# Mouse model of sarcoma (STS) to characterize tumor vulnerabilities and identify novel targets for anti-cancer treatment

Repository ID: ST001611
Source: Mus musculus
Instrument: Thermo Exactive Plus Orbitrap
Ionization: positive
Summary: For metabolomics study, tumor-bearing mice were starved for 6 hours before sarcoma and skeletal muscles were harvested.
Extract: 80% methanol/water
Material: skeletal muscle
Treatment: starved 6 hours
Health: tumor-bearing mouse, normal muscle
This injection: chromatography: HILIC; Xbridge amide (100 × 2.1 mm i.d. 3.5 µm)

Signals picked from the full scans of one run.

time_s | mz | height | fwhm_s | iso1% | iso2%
140 | 567.583 | 2.7e4 | 5 | - | -
140 | 324.327 | 2.4e4 | 10 | - | -
140 | 371.102 | 2.4e4 | 6 | - | -
140 | 591.583 | 2.1e4 | 7 | - | -
141 | 389.254 | 2.7e5 | 7 | 79 | -
141 | 298.311 | 2.5e5 | 10 | 23 | -
141 | 628.195 | 1.1e5 | 10 | 46 | 39
141 | 342.337 | 8.6e4 | 7 | - | -
141 | 263.936 | 8.1e4 | 6 | - | -
141 | 104.992 | 7.1e4 | 10 | - | -
141 | 135.003 | 6.1e4 | 9 | - | -
141 | 399.359 | 5.2e4 | 13 | - | -
141 | 665.656 | 3.5e4 | 6 | - | -
141 | 267.269 | 2.8e4 | 10 | - | -
141 | 150.027 | 2.6e4 | 21 | - | -
141 | 270.197 | 2.6e4 | 7 | - | -
142 | 292.193 | 4.8e5 | 5 | 19 | -
142 | 359.316 | 3.9e5 | 9 | 21 | -
142 | 403.342 | 3.7e5 | 7 | 21 | -
142 | 86.097 | 3.4e5 | 24 | 6 | -
142 | 362.306 | 3.1e5 | 11 | 22 | -
142 | 292.443 | 2.6e5 | 6 | - | -
142 | 386.342 | 1.7e5 | 12 | - | -
142 | 376.342 | 1.4e5 | 9 | 24 | -
142 | 341.305 | 1.4e5 | 9 | 22 | -
142 | 263.685 | 1.4e5 | 5 | - | -
142 | 256.851 | 1.2e5 | 5 | - | -
142 | 249.191 | 8.5e4 | 5 | - | -
142 | 385.331 | 7.9e4 | 9 | - | -
142 | 272.688 | 7.7e4 | 7 | 34 | -
142 | 318.222 | 5.5e4 | 11 | - | -
142 | 697.366 | 5.3e4 | 27 | 37 | -
142 | 395.363 | 4.5e4 | 12 | - | -
142 | 294.222 | 4.2e4 | 12 | - | -
142 | 753.428 | 3.1e4 | 28 | - | -
142 | 484.379 | 3.1e4 | 11 | - | -
142 | 467.373 | 3.0e4 | 7 | - | -
142 | 234.134 | 2.9e4 | 20 | - | -
142 | 874.785 | 2.6e4 | 11 | - | -
142 | 170.970 | 2.5e4 | 9 | - | -
142 | 809.491 | 2.3e4 | 11 | - | -
142 | 781.459 | 2.3e4 | 15 | - | -
142 | 85.076 | 2.3e4 | 13 | - | -
142 | 363.273 | 2.1e4 | 12 | - | -
143 | 338.051 | 3.4e5 | 19 | - | -
143 | 340.048 | 2.5e5 | 19 | - | -
143 | 198.043 | 1.9e5 | 30 | - | -
143 | 179.064 | 1.8e5 | 11 | - | -
143 | 74.071 | 1.7e5 | 23 | - | -
143 | 336.053 | 1.6e5 | 19 | - | -
143 | 179.041 | 1.2e5 | 19 | - | -
143 | 500.395 | 7.7e4 | 10 | 36 | -
143 | 393.051 | 7.2e4 | 19 | - | -
143 | 285.047 | 7.0e4 | 18 | - | -
143 | 320.237 | 6.3e4 | 16 | - | -
143 | 287.045 | 5.2e4 | 18 | - | -
143 | 725.397 | 4.7e4 | 16 | - | -
143 | 181.038 | 4.1e4 | 20 | - | -
143 | 168.033 | 4.0e4 | 18 | - | -
143 | 165.091 | 3.6e4 | 12 | - | -
143 | 449.324 | 3.5e4 | 19 | - | -
143 | 553.060 | 3.4e4 | 18 | - | -
143 | 138.091 | 2.1e4 | 6 | - | -
144 | 104.107 | 2.4e5 | 26 | - | -
144 | 177.044 | 1.1e5 | 19 | - | -
144 | 342.045 | 1.0e5 | 19 | - | -
144 | 183.186 | 6.4e4 | 26 | - | -
144 | 395.049 | 4.2e4 | 20 | - | -
144 | 84.081 | 3.2e4 | 23 | - | -
144 | 399.347 | 2.9e4 | 36 | - | -
144 | 156.081 | 2.2e4 | 16 | - | -
146 | 375.214 | 4.2e5 | 18 | 16 | -
146 | 359.241 | 3.9e5 | 17 | 23 | -
146 | 193.131 | 3.6e5 | 17 | 9 | -
146 | 583.378 | 2.7e5 | 13 | 63 | -
146 | 155.154 | 2.7e5 | 31 | 11 | -
146 | 398.242 | 2.6e5 | 20 | - | -
146 | 221.163 | 1.9e5 | 17 | 11 | -
146 | 429.241 | 1.9e5 | 19 | - | -
146 | 185.115 | 1.6e5 | 18 | - | -
146 | 170.072 | 1.4e5 | 23 | 16 | -
146 | 103.956 | 1.3e5 | 16 | - | -
146 | 413.266 | 1.2e5 | 17 | - | -
146 | 285.204 | 1.2e5 | 16 | - | -
146 | 121.966 | 1.1e5 | 6 | - | -
146 | 98.919 | 1.1e5 | 11 | - | -
146 | 457.278 | 8.9e4 | 24 | - | -
146 | 391.053 | 8.4e4 | 19 | - | -
146 | 82.945 | 8.1e4 | 19 | - | -
146 | 215.126 | 7.9e4 | 17 | - | -
146 | 301.178 | 7.9e4 | 17 | - | -
146 | 329.230 | 7.6e4 | 14 | - | -
146 | 157.084 | 7.6e4 | 16 | - | -
146 | 257.136 | 7.2e4 | 8 | - | -
146 | 473.251 | 7.1e4 | 20 | - | -
146 | 237.137 | 5.8e4 | 22 | - | -
146 | 387.345 | 5.5e4 | 13 | - | -
146 | 345.204 | 5.5e4 | 14 | - | -
146 | 415.220 | 5.2e4 | 23 | - | -
146 | 273.168 | 4.9e4 | 13 | - | -
